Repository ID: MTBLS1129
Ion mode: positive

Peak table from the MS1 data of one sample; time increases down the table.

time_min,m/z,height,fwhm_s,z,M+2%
10.61,689.557,1.3e4,2,-,-
10.61,476.750,1.2e4,2,2,-
10.61,601.516,1.2e4,3,-,-
10.61,604.532,1.2e4,3,-,-
10.61,690.560,1.1e4,2,-,-
10.61,473.727,1.1e4,2,-,-
10.61,489.228,9.0e3,2,-,-
10.61,345.209,8.7e3,3,-,-
10.61,380.775,8.2e3,2,-,-
10.61,382.748,8.1e3,2,-,-
10.61,370.753,8.0e3,3,-,-
10.61,486.737,8.0e3,2,-,-
10.61,399.981,8.0e3,2,-,-
10.61,599.503,7.9e3,3,-,-
10.61,414.798,7.9e3,2,-,-
10.61,490.365,6.8e3,2,-,-
10.61,360.846,6.2e3,3,-,-
10.61,450.732,6.1e3,1,-,-
10.61,480.726,5.9e3,3,-,-
10.62,271.916,3.5e4,24,-,-
10.62,343.287,2.3e4,2,2,-
10.62,100.956,2.3e4,4,-,-
10.62,627.531,1.9e4,3,1,25
10.62,143.979,1.5e4,2,-,-
10.62,605.551,1.4e4,3,-,-
10.62,331.842,1.4e4,2,-,-
10.62,401.273,1.3e4,3,-,-
10.62,335.164,1.1e4,2,-,-
10.62,481.230,9.7e3,3,-,-
10.62,347.815,9.1e3,2,-,-
10.62,395.250,8.9e3,2,-,-
10.62,476.305,8.8e3,3,-,-
10.62,578.531,8.6e3,3,-,-
10.62,526.291,7.4e3,2,-,-
10.62,294.163,6.0e3,2,-,-
10.62,369.742,5.8e3,1,-,-
10.62,860.510,5.7e3,3,-,-
10.62,165.987,4.0e4,3,-,-
10.62,407.756,2.2e4,3,-,-
10.62,124.957,2.0e4,4,-,-
10.62,248.897,9.5e3,5,-,-
10.62,625.516,6.2e3,4,-,-
10.63,230.889,3.5e4,42,-,-
10.63,247.894,2.5e4,8,-,-
10.63,163.990,2.0e4,2,-,-
10.63,379.253,1.3e4,3,2,-
10.63,472.724,1.1e4,3,-,-
10.63,408.263,1.0e4,3,-,-
10.63,167.986,1.0e4,2,-,-
10.63,303.884,1.0e4,7,-,-
10.63,951.421,7.4e3,1,-,-
10.63,173.927,6.8e3,12,-,-
10.63,327.203,6.7e3,5,-,-
10.63,407.250,5.3e3,2,-,-
10.63,945.402,2.1e4,1,-,-
10.63,126.969,1.5e4,3,-,-
10.63,182.961,1.4e4,2,-,-
10.63,369.349,1.1e4,4,-,-
10.63,156.985,8.0e3,5,-,-
10.63,243.919,6.5e3,4,-,-
10.63,266.939,6.4e3,3,-,-
10.64,131.929,3.2e4,3,-,-
10.64,174.954,2.7e4,3,-,-
10.64,241.884,2.6e4,3,-,-
10.64,247.163,2.0e4,2,1,-
10.64,943.402,1.3e4,2,-,-
10.64,133.928,1.3e4,3,-,-
10.64,197.915,1.1e4,3,-,-
10.64,91.505,1.1e4,6,-,-
10.64,99.512,9.7e3,6,-,-
10.64,231.141,9.2e3,3,-,-
10.64,108.960,8.0e3,7,-,-
10.64,176.953,8.0e3,1,-,-
10.64,117.957,7.2e3,5,-,-
10.64,209.936,6.1e3,3,-,-
10.64,213.888,6.0e3,2,-,-
10.64,280.887,5.9e3,5,-,-
10.64,969.422,5.7e3,2,-,-
10.64,944.418,5.3e3,2,-,-
10.64,225.911,3.1e4,3,-,-
10.64,90.506,2.7e4,6,-,-
10.64,184.002,2.0e4,10,-,-
10.64,125.082,1.4e4,6,-,-
10.64,186.956,1.2e4,6,-,-
10.64,278.894,1.2e4,2,-,-
10.64,238.943,1.1e4,3,-,-
10.64,127.965,8.4e3,4,-,-
10.64,101.950,6.3e3,7,-,-
10.64,201.975,5.3e3,3,-,-
10.65,247.167,2.1e4,4,1,-
10.65,115.962,1.8e4,6,-,-
10.65,165.112,1.1e4,5,-,-
10.65,163.097,9.9e3,5,-,-
10.65,194.152,8.7e3,2,-,-
10.65,231.907,8.1e3,7,-,-
10.65,149.082,7.9e3,6,-,-
10.65,69.995,5.0e3,3,-,-
10.66,169.977,3.2e4,26,-,-
10.66,111.983,2.1e4,16,-,-
10.66,61.007,1.2e4,8,-,-
